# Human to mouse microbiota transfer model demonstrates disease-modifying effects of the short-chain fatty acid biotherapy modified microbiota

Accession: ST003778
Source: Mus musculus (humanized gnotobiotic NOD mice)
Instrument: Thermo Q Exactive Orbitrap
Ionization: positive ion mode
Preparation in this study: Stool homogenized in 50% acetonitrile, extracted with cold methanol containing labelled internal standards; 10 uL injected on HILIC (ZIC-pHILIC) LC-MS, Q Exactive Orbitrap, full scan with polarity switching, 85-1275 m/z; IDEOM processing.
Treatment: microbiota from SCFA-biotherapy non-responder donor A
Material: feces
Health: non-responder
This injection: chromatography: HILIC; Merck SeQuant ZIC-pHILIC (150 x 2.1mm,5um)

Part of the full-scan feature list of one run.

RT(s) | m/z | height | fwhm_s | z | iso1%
1130 | 191.1548 | 1.2e6 | 73 | - | -
1130 | 335.1576 | 1.1e6 | 27 | 1 | 20
1131 | 266.1868 | 4.4e6 | 37 | 1 | 16
1131 | 241.1553 | 2.2e6 | 48 | - | -
1131 | 171.1133 | 1.7e6 | 188 | 1 | 15
1132 | 355.2231 | 2.8e6 | 32 | 1 | 26
1133 | 279.1709 | 1.0e6 | 22 | - | -
1134 | 126.0916 | 2.0e6 | 29 | - | -
1134 | 320.1823 | 1.5e6 | 14 | - | -
1137 | 143.1183 | 3.3e6 | 30 | 1 | 9
1140 | 293.1713 | 1.1e6 | 59 | - | -
1144 | 193.1342 | 1.5e6 | 44 | - | -
1144 | 281.1865 | 1.5e6 | 27 | - | -
1144 | 144.9825 | 1.2e6 | 129 | - | -
1152 | 345.2022 | 8.8e5 | 23 | - | -
1154 | 206.1525 | 3.4e6 | 25 | 2 | 25
1159 | 157.1340 | 4.0e6 | 24 | - | -
1162 | 346.1766 | 2.0e6 | 42 | - | -
1162 | 294.0647 | 9.4e5 | 14 | - | -
1164 | 196.1451 | 1.1e6 | 36 | - | -
1166 | 205.1552 | 1.4e6 | 30 | - | -
1166 | 253.1749 | 1.0e6 | 24 | - | -
1168 | 319.1622 | 3.4e6 | 26 | - | -
1174 | 227.1595 | 2.2e6 | 28 | - | -
1176 | 167.1183 | 1.9e6 | 59 | 1 | 15
1177 | 296.1973 | 1.9e6 | 47 | - | -
1178 | 242.1615 | 9.0e5 | 21 | - | -
1178 | 265.1550 | 8.6e5 | 58 | - | -
1179 | 345.1816 | 1.6e6 | 26 | - | -
1179 | 236.1500 | 9.6e5 | 22 | - | -
1180 | 357.1794 | 1.9e6 | 68 | - | -
1180 | 398.2039 | 1.8e6 | 55 | 1 | 30
1180 | 128.9537 | 1.1e6 | 137 | - | -
1184 | 364.1868 | 1.1e6 | 47 | - | -
1184 | 273.1567 | 9.1e5 | 15 | - | -
1187 | 280.1398 | 9.3e5 | 32 | - | -
1188 | 267.1708 | 3.1e6 | 42 | - | -
1189 | 360.1886 | 1.2e6 | 31 | - | -
1191 | 148.0971 | 1.8e6 | 75 | - | -
1191 | 254.1868 | 1.0e6 | 93 | - | -
1193 | 128.1072 | 1.7e6 | 30 | - | -
1194 | 341.2630 | 4.1e6 | 205 | - | -
1195 | 271.1656 | 2.1e6 | 25 | - | -
1195 | 248.1428 | 9.6e5 | 28 | - | -
1196 | 260.1973 | 2.1e6 | 16 | 1 | 15
1196 | 428.2148 | 1.1e6 | 24 | - | -
1197 | 152.1277 | 1.5e6 | 11 | - | -
1197 | 231.1344 | 1.2e6 | 21 | - | -
1199 | 393.2249 | 1.4e6 | 28 | - | -
1200 | 237.1604 | 3.6e6 | 39 | - | -
1200 | 136.0971 | 2.7e6 | 33 | - | -
1200 | 284.1974 | 1.4e6 | 23 | - | -
1200 | 387.2494 | 1.2e6 | 141 | - | -
1200 | 308.1975 | 1.1e6 | 31 | - | -
1200 | 401.2401 | 1.1e6 | 15 | - | -
1200 | 157.5972 | 9.9e5 | 16 | - | -
1201 | 147.1131 | 2.4e6 | 24 | - | -
1201 | 290.1507 | 1.1e6 | 11 | - | -
1203 | 326.2079 | 1.2e6 | 42 | - | -
1205 | 146.1371 | 1.7e6 | 28 | - | -
1206 | 435.2604 | 1.2e6 | 24 | - | -
1207 | 97.9915 | 4.0e6 | 170 | - | -
1207 | 234.0776 | 3.3e6 | 131 | - | -
1207 | 274.2130 | 3.0e6 | 16 | - | -
1207 | 138.1120 | 1.8e6 | 10 | - | -
1207 | 370.2332 | 1.2e6 | 27 | 1 | 26
1207 | 292.1872 | 1.0e6 | 19 | - | -
1207 | 405.2503 | 9.9e5 | 21 | 1 | 30
1207 | 361.1969 | 8.9e5 | 29 | - | -
1208 | 338.2076 | 1.3e6 | 53 | - | -
1211 | 348.1920 | 2.3e6 | 24 | 1 | 24
1211 | 381.2496 | 9.4e5 | 15 | - | -
1212 | 537.2455 | 1.9e6 | 17 | 1 | 30
1214 | 215.6554 | 3.0e6 | 13 | - | -
1214 | 449.2402 | 3.0e6 | 21 | 1 | 24
1214 | 357.2216 | 1.2e6 | 25 | - | -
1214 | 137.1076 | 1.2e6 | 36 | - | -
1215 | 306.1813 | 9.3e5 | 53 | - | -
1216 | 380.1818 | 3.0e6 | 24 | 1 | 22
1216 | 264.1712 | 1.8e6 | 33 | - | -
1216 | 393.2198 | 1.1e6 | 14 | 1 | 23
1217 | 282.1816 | 4.6e6 | 29 | 1 | 18
1217 | 256.1659 | 1.2e6 | 27 | - | -
1217 | 216.1570 | 8.7e5 | 9 | - | -
1218 | 197.1291 | 3.6e6 | 37 | 1 | 15
1218 | 236.1499 | 1.5e6 | 18 | - | -
1218 | 179.1183 | 1.3e6 | 63 | - | -
1218 | 392.2175 | 1.1e6 | 15 | - | -
1220 | 182.1294 | 9.8e5 | 22 | - | -
1221 | 398.1924 | 2.4e6 | 17 | 1 | 19
1222 | 404.1344 | 2.1e6 | 15 | 1 | 22
1222 | 295.1849 | 1.1e6 | 16 | - | -
1222 | 301.1759 | 8.7e5 | 31 | - | -
1222 | 369.0972 | 1.8e6 | 17 | 1 | 28
1222 | 367.1863 | 1.1e6 | 29 | 1 | 32
1222 | 351.0865 | 1.0e6 | 15 | 1 | 30
1223 | 239.1586 | 1.9e6 | 16 | - | -
1223 | 336.1919 | 1.7e6 | 28 | 1 | 24
1223 | 387.1076 | 1.1e6 | 17 | 1 | 27
1223 | 155.1182 | 1.0e6 | 28 | - | -
1224 | 280.1659 | 2.1e6 | 19 | 1 | 18
1224 | 276.7283 | 1.2e6 | 111 | 2 | 40
1224 | 326.1706 | 1.0e6 | 14 | - | -
1224 | 224.1763 | 1.0e6 | 22 | - | -
1224 | 355.2343 | 9.7e5 | 16 | 1 | 30
1224 | 409.1969 | 9.7e5 | 14 | 1 | 29
1225 | 312.1920 | 3.5e6 | 23 | 1 | 18
1226 | 188.1763 | 3.0e6 | 320 | - | -
1226 | 373.1754 | 1.0e6 | 34 | - | -
1226 | 166.1078 | 9.6e5 | 34 | - | -
1227 | 292.1516 | 3.5e6 | 17 | 2 | 34
1227 | 391.2345 | 2.6e6 | 19 | - | -
1227 | 366.2014 | 1.2e6 | 30 | - | -
1227 | 351.2508 | 1.2e6 | 108 | - | -
1227 | 316.1995 | 1.2e6 | 9 | - | -
1227 | 149.1077 | 1.1e6 | 46 | - | -
1227 | 276.1709 | 9.5e5 | 26 | - | -
1228 | 302.2441 | 1.5e6 | 15 | - | -
1228 | 436.2566 | 1.1e6 | 11 | - | -
1229 | 296.1605 | 1.5e6 | 16 | - | -
1231 | 340.1881 | 1.8e6 | 37 | - | -
1231 | 240.1438 | 1.3e6 | 23 | - | -
1232 | 356.1821 | 1.9e6 | 24 | - | -
1232 | 421.2447 | 1.9e6 | 14 | 1 | 25
1232 | 399.2350 | 9.2e5 | 15 | - | -
1233 | 242.1504 | 1.2e6 | 20 | - | -
1233 | 295.1656 | 9.4e5 | 44 | - | -
1235 | 179.1290 | 1.3e6 | 13 | - | -
1235 | 217.1551 | 1.1e6 | 15 | - | -
1235 | 576.2557 | 9.7e5 | 17 | - | -
1235 | 293.1606 | 9.0e5 | 13 | - | -
1236 | 437.2038 | 2.9e6 | 13 | 1 | 30
1236 | 451.2558 | 2.8e6 | 11 | 1 | 26
1236 | 327.1915 | 2.7e6 | 17 | - | -
1236 | 357.2498 | 1.6e6 | 12 | 1 | 21
1236 | 402.2353 | 1.5e6 | 21 | - | -
1236 | 458.2236 | 1.1e6 | 27 | - | -
1237 | 344.1815 | 2.0e6 | 13 | 1 | 23
1238 | 384.2118 | 1.5e6 | 34 | 1 | 22
1239 | 404.2508 | 8.9e5 | 12 | - | -
1239 | 340.1398 | 8.7e5 | 26 | - | -
1240 | 97.9915 | 4.1e6 | 27 | - | -
1240 | 153.1026 | 2.0e6 | 27 | - | -
1240 | 310.1757 | 1.4e6 | 55 | - | -
1240 | 229.1188 | 1.4e6 | 20 | - | -
1240 | 228.1339 | 1.0e6 | 14 | - | -
1240 | 371.1815 | 1.1e6 | 47 | - | -
1240 | 251.1394 | 9.7e5 | 16 | - | -
1240 | 272.1726 | 8.8e5 | 13 | - | -
1241 | 341.2189 | 3.9e6 | 12 | 1 | 15
1241 | 104.1143 | 1.0e6 | 11 | - | -
1241 | 104.1195 | 8.6e5 | 7 | - | -
1242 | 407.2292 | 2.4e6 | 17 | - | -
1242 | 316.1864 | 2.1e6 | 15 | 1 | 19
1242 | 324.1917 | 1.8e6 | 38 | - | -
1242 | 281.1500 | 1.2e6 | 19 | - | -
1242 | 124.0411 | 9.0e5 | 248 | - | -
1242 | 481.2146 | 8.8e5 | 18 | - | -
1244 | 409.2448 | 9.2e5 | 21 | - | -
1245 | 416.2043 | 2.6e6 | 33 | - | -
1245 | 361.1762 | 1.1e6 | 20 | - | -
1246 | 258.1553 | 3.4e6 | 21 | 1 | 17
1246 | 322.1763 | 1.7e6 | 44 | - | -
1246 | 355.1865 | 9.4e5 | 34 | - | -
1247 | 412.2380 | 1.3e6 | 12 | - | -
1247 | 104.0999 | 8.6e5 | 6 | - | -
1248 | 200.1399 | 2.6e6 | 19 | - | -
1249 | 250.1556 | 1.9e6 | 16 | - | -
1250 | 116.1072 | 2.1e6 | 22 | - | -
1250 | 117.1024 | 1.9e6 | 22 | - | -
1250 | 147.1131 | 1.8e6 | 22 | - | -
1250 | 287.6697 | 1.4e6 | 18 | - | -
1250 | 120.1021 | 1.3e6 | 22 | - | -
1250 | 100.0758 | 1.2e6 | 22 | - | -
1251 | 316.1618 | 3.2e6 | 20 | - | -
1251 | 265.1762 | 1.6e6 | 22 | - | -
1251 | 130.0865 | 1.5e6 | 38 | - | -
1252 | 272.1972 | 1.8e6 | 18 | 1 | 15
1253 | 352.1869 | 3.4e6 | 23 | - | -
1253 | 355.2347 | 2.7e6 | 12 | 1 | 23
1253 | 283.1656 | 2.4e6 | 35 | 1 | 16
1253 | 123.0919 | 2.2e6 | 40 | - | -
1253 | 431.2619 | 1.5e6 | 18 | - | -
1253 | 336.1732 | 1.2e6 | 13 | - | -
1254 | 413.2518 | 2.7e6 | 16 | 1 | 17
1254 | 402.2212 | 1.2e6 | 13 | - | -
1254 | 255.6557 | 9.1e5 | 16 | - | -
1255 | 301.1879 | 1.5e6 | 19 | 1 | 17
1256 | 298.1900 | 4.4e6 | 13 | 1 | 16
1256 | 370.1974 | 1.6e6 | 32 | - | -
1256 | 293.1708 | 9.5e5 | 18 | - | -
1257 | 270.1442 | 1.9e6 | 15 | 1 | 13
1258 | 527.2357 | 1.2e6 | 12 | 1 | 29
1258 | 347.1813 | 2.5e6 | 13 | - | -
1258 | 362.2043 | 1.9e6 | 16 | - | -
1258 | 141.0512 | 1.3e6 | 436 | - | -
1258 | 391.2165 | 1.1e6 | 14 | - | -
1258 | 399.1750 | 9.7e5 | 15 | - | -
1258 | 393.1922 | 9.0e5 | 18 | - | -
1259 | 382.1976 | 3.7e6 | 21 | - | -
1259 | 274.2129 | 3.0e6 | 13 | 1 | 16
1259 | 343.1865 | 3.0e6 | 24 | - | -
1259 | 301.1394 | 2.9e6 | 21 | - | -
1259 | 327.2036 | 1.6e6 | 11 | - | -
1259 | 150.1127 | 9.8e5 | 30 | - | -
1259 | 228.1702 | 9.2e5 | 23 | - | -
1260 | 266.1491 | 3.4e6 | 12 | 1 | 17
1260 | 303.1687 | 1.1e6 | 11 | - | -
1261 | 444.2339 | 9.3e5 | 9 | - | -
1262 | 429.2462 | 2.8e6 | 18 | 1 | 21
1262 | 224.1404 | 1.9e6 | 11 | - | -
1262 | 373.1968 | 1.3e6 | 15 | - | -
1262 | 216.1349 | 1.1e6 | 12 | - | -
1264 | 341.1709 | 1.3e6 | 27 | - | -
1266 | 286.6619 | 9.9e5 | 14 | - | -
1267 | 209.1290 | 3.7e6 | 17 | 1 | 12
1267 | 315.1550 | 1.9e6 | 74 | - | -
1267 | 224.1289 | 1.9e6 | 132 | - | -
1267 | 297.1448 | 1.6e6 | 24 | - | -
1267 | 325.1882 | 1.2e6 | 12 | - | -
1268 | 166.1078 | 3.4e6 | 26 | - | -
1268 | 309.1662 | 2.1e6 | 23 | - | -
1268 | 262.1557 | 1.6e6 | 38 | 1 | 28
1268 | 265.1114 | 1.5e6 | 29 | - | -
1268 | 244.1657 | 1.2e6 | 15 | - | -
1269 | 340.1874 | 2.8e6 | 15 | 1 | 20
1271 | 97.9914 | 4.6e6 | 24 | - | -
1271 | 269.1500 | 3.9e6 | 63 | - | -
1271 | 374.1926 | 3.1e6 | 12 | - | -
1271 | 335.1726 | 9.9e5 | 13 | - | -
1272 | 317.0975 | 1.3e6 | 19 | - | -
1272 | 324.1565 | 1.1e6 | 13 | - | -
1273 | 368.1816 | 2.0e6 | 17 | 1 | 25
1273 | 338.1714 | 1.1e6 | 26 | - | -
1273 | 383.1943 | 9.8e5 | 20 | - | -
1274 | 266.1610 | 3.7e6 | 16 | 1 | 15
1274 | 386.1918 | 1.5e6 | 16 | - | -
1274 | 92.0707 | 1.1e6 | 25 | - | -
1275 | 330.1759 | 9.9e5 | 25 | - | -
1276 | 347.1948 | 2.4e6 | 21 | - | -
1276 | 230.1502 | 1.2e6 | 20 | - | -
1277 | 136.0971 | 4.1e6 | 22 | - | -
1277 | 398.1924 | 2.0e6 | 31 | - | -
1277 | 163.1081 | 1.3e6 | 14 | - | -
1277 | 465.2093 | 9.2e5 | 22 | 1 | 29
1278 | 404.2026 | 1.2e6 | 12 | - | -
1280 | 252.1347 | 2.3e6 | 12 | 1 | 14
1280 | 359.1814 | 2.3e6 | 23 | - | -
1280 | 417.1858 | 1.5e6 | 21 | - | -
1281 | 442.1993 | 1.0e6 | 11 | 1 | 28
1282 | 260.1973 | 2.5e6 | 12 | 1 | 11
1282 | 437.2250 | 1.4e6 | 17 | - | -
1282 | 416.1557 | 1.2e6 | 16 | - | -
1282 | 188.1400 | 9.4e5 | 17 | - | -
1283 | 279.1552 | 1.2e6 | 29 | - | -
1283 | 214.1552 | 1.2e6 | 16 | - | -
1283 | 275.1510 | 9.3e5 | 21 | - | -
1283 | 158.1655 | 8.8e5 | 144 | - | -
1283 | 331.1496 | 8.7e5 | 20 | - | -
1284 | 132.1022 | 9.5e5 | 27 | - | -
1285 | 327.2032 | 2.4e6 | 19 | 1 | 20
1286 | 454.2040 | 9.8e5 | 32 | - | -
1287 | 259.1405 | 1.5e6 | 18 | - | -
1288 | 133.0974 | 2.9e6 | 13 | - | -
1289 | 116.0708 | 2.5e6 | 13 | - | -
1289 | 236.1763 | 2.3e6 | 20 | 1 | 15
1289 | 195.1135 | 2.0e6 | 30 | 1 | 14
1289 | 285.1449 | 2.0e6 | 62 | - | -
1289 | 228.1699 | 1.0e6 | 13 | - | -
1290 | 389.1922 | 1.4e6 | 20 | 1 | 32
1291 | 301.1397 | 3.9e6 | 20 | - | -
1291 | 141.1138 | 1.5e6 | 101 | - | -
1293 | 165.1027 | 1.1e6 | 67 | - | -
1294 | 407.1294 | 4.0e6 | 15 | - | -
1294 | 139.0182 | 3.4e6 | 518 | - | -
1294 | 197.1291 | 2.3e6 | 29 | 1 | 12
1294 | 164.1286 | 1.9e6 | 21 | 1 | 13
1294 | 238.1357 | 1.6e6 | 15 | 2 | 32
1294 | 164.0673 | 1.1e6 | 309 | - | -
1295 | 406.1331 | 1.0e6 | 16 | - | -
1296 | 360.1649 | 3.2e6 | 30 | - | -
1296 | 329.1522 | 1.9e6 | 14 | 1 | 32
1296 | 125.0381 | 1.0e6 | 323 | - | -
1297 | 343.1984 | 2.5e6 | 16 | 1 | 16
1297 | 186.1244 | 1.9e6 | 17 | 1 | 15
1297 | 408.1319 | 1.0e6 | 15 | 1 | 30
1298 | 375.1753 | 9.0e5 | 34 | - | -
1300 | 273.1566 | 1.1e6 | 16 | - | -
1301 | 274.1398 | 2.8e6 | 32 | 1 | 14
1301 | 167.1184 | 2.7e6 | 20 | - | -
1301 | 276.1561 | 2.5e6 | 53 | - | -
1301 | 252.1346 | 2.3e6 | 15 | - | -
1301 | 166.0901 | 8.6e5 | 166 | - | -
1302 | 146.1655 | 4.2e6 | 144 | - | -
1302 | 181.1341 | 3.3e6 | 21 | - | -
1302 | 354.1818 | 2.6e6 | 55 | - | -
1302 | 144.1023 | 9.5e5 | 13 | - | -
1302 | 423.1983 | 9.1e5 | 15 | 1 | 29
1303 | 254.1503 | 1.2e6 | 17 | 1 | 11
1303 | 211.1447 | 1.1e6 | 23 | 1 | 15
1306 | 180.0872 | 2.7e6 | 34 | - | -
1306 | 363.1764 | 1.7e6 | 33 | - | -
1307 | 259.1293 | 2.6e6 | 21 | - | -
1307 | 162.0766 | 1.8e6 | 37 | 1 | 7
1307 | 117.1025 | 1.1e6 | 21 | - | -
1312 | 216.1349 | 1.5e6 | 21 | 1 | 10
1317 | 229.1189 | 4.4e6 | 41 | 1 | 11
1317 | 289.1393 | 3.3e6 | 17 | 1 | 12
1318 | 234.1342 | 2.4e6 | 37 | 1 | 12
1318 | 349.1609 | 2.3e6 | 21 | - | -
1318 | 182.1029 | 1.6e6 | 50 | 1 | 6
1319 | 97.9915 | 4.1e6 | 7 | 1 | 4
1319 | 219.1344 | 2.2e6 | 26 | 1 | 11
1319 | 189.1352 | 1.4e6 | 19 | - | -
1320 | 135.0920 | 9.9e5 | 45 | - | -
1325 | 423.1243 | 9.0e5 | 19 | - | -
1326 | 185.1403 | 2.4e6 | 24 | 1 | 11
1328 | 439.1932 | 1.0e6 | 15 | 1 | 20
1329 | 337.1722 | 1.2e6 | 15 | - | -
1331 | 129.1025 | 1.4e6 | 16 | - | -
1333 | 169.0952 | 2.1e6 | 15 | - | -
1334 | 191.1032 | 1.4e6 | 14 | 1 | 8
1334 | 155.1274 | 2.4e6 | 13 | - | -
1334 | 358.2010 | 1.9e6 | 13 | 1 | 13
1334 | 319.1636 | 1.6e6 | 14 | - | -
1341 | 97.9915 | 4.1e6 | 43 | - | -
1344 | 241.1188 | 8.8e5 | 27 | - | -
1352 | 378.1763 | 2.9e6 | 38 | 1 | 18
1370 | 97.9915 | 3.8e6 | 16 | - | -
1384 | 292.1509 | 3.6e6 | 44 | 1 | 12
1384 | 250.1292 | 1.6e6 | 41 | - | -
1384 | 235.1083 | 9.3e5 | 60 | 1 | 17
1398 | 204.1348 | 1.1e6 | 43 | - | -
1404 | 175.1354 | 9.5e5 | 16 | - | -
1405 | 175.1069 | 1.0e6 | 22 | - | -
1408 | 176.1162 | 1.5e6 | 21 | - | -
1408 | 386.2071 | 1.2e6 | 17 | 1 | 15
1409 | 219.1091 | 1.1e6 | 19 | - | -
1410 | 97.9915 | 4.3e6 | 51 | - | -
1410 | 175.1035 | 1.1e6 | 22 | - | -
1411 | 174.1243 | 1.8e6 | 42 | - | -
1418 | 232.1296 | 1.5e6 | 61 | 1 | 12
1438 | 115.0868 | 3.5e6 | 31 | - | -
1446 | 218.1140 | 1.9e6 | 55 | - | -
1454 | 97.9915 | 4.4e6 | 51 | - | -
1481 | 202.1192 | 1.3e6 | 75 | - | -
1528 | 244.1410 | 1.1e6 | 74 | - | -
1546 | 212.0873 | 1.1e6 | 7 | - | -
1567 | 212.0873 | 1.1e6 | 22 | - | -
1569 | 97.9915 | 4.3e6 | 87 | - | -
1588 | 97.9915 | 4.3e6 | 54 | - | -
1623 | 234.0776 | 4.3e6 | 91 | - | -
1624 | 140.9975 | 8.8e5 | 136 | - | -
1625 | 317.1727 | 3.1e6 | 8 | 1 | 19
1625 | 333.1471 | 8.7e5 | 7 | 1 | 22
1626 | 165.0551 | 2.9e6 | 10 | 1 | 10
1626 | 183.0658 | 2.3e6 | 10 | 1 | 11
1626 | 161.0967 | 2.3e6 | 12 | 1 | 12
1626 | 294.2068 | 1.5e6 | 10 | 1 | 21
1626 | 312.2173 | 1.4e6 | 9 | 1 | 18
1626 | 104.0707 | 1.2e6 | 18 | 1 | 5
1626 | 203.1074 | 1.1e6 | 10 | 1 | 15
1627 | 221.1177 | 1.6e6 | 10 | 1 | 14
1627 | 277.1803 | 1.5e6 | 9 | 1 | 21
1627 | 296.2226 | 1.3e6 | 9 | 1 | 19
1628 | 102.0915 | 2.1e6 | 9 | 1 | 7
1628 | 196.9551 | 1.7e6 | 8 | - | -
1629 | 274.9323 | 1.2e6 | 7 | - | -
1631 | 171.1133 | 2.6e6 | 222 | - | -
1635 | 194.1182 | 2.2e6 | 43 | - | -
1635 | 100.0758 | 8.8e5 | 24 | - | -
1643 | 349.2651 | 1.2e6 | 27 | - | -
1643 | 340.1908 | 1.1e6 | 8 | 2 | 47
1643 | 194.0851 | 8.8e5 | 30 | - | -
1645 | 462.3513 | 1.3e6 | 22 | - | -
1645 | 253.1799 | 9.5e5 | 23 | - | -
1645 | 327.0090 | 8.9e5 | 17 | - | -
1645 | 279.1593 | 3.8e6 | 20 | 1 | 18
1645 | 177.0551 | 3.4e6 | 20 | - | -
1645 | 212.1650 | 9.5e5 | 18 | - | -
1646 | 497.3381 | 4.1e6 | 26 | 1 | 39
1646 | 343.1542 | 2.4e6 | 22 | 1 | 29
1646 | 220.1336 | 1.8e6 | 25 | - | -
1646 | 238.1807 | 1.5e6 | 20 | - | -
1646 | 275.1757 | 1.1e6 | 24 | - | -
1646 | 295.2384 | 1.1e6 | 18 | - | -
1646 | 208.1703 | 1.0e6 | 23 | - | -
1647 | 223.0970 | 3.5e6 | 23 | - | -
1647 | 278.2131 | 3.4e6 | 19 | - | -
1647 | 475.3257 | 2.1e6 | 28 | 1 | 35
1647 | 393.3123 | 1.3e6 | 19 | - | -
1647 | 253.1917 | 1.3e6 | 27 | - | -
1647 | 207.1595 | 1.3e6 | 21 | - | -
1647 | 304.2486 | 9.6e5 | 20 | - | -
1647 | 171.1496 | 9.1e5 | 31 | - | -
1648 | 400.2445 | 4.1e6 | 33 | - | -
1648 | 383.2176 | 3.3e6 | 24 | 1 | 22
1648 | 340.2040 | 1.6e6 | 19 | - | -
1648 | 238.1443 | 1.5e6 | 23 | - | -
1648 | 453.2917 | 1.4e6 | 28 | - | -
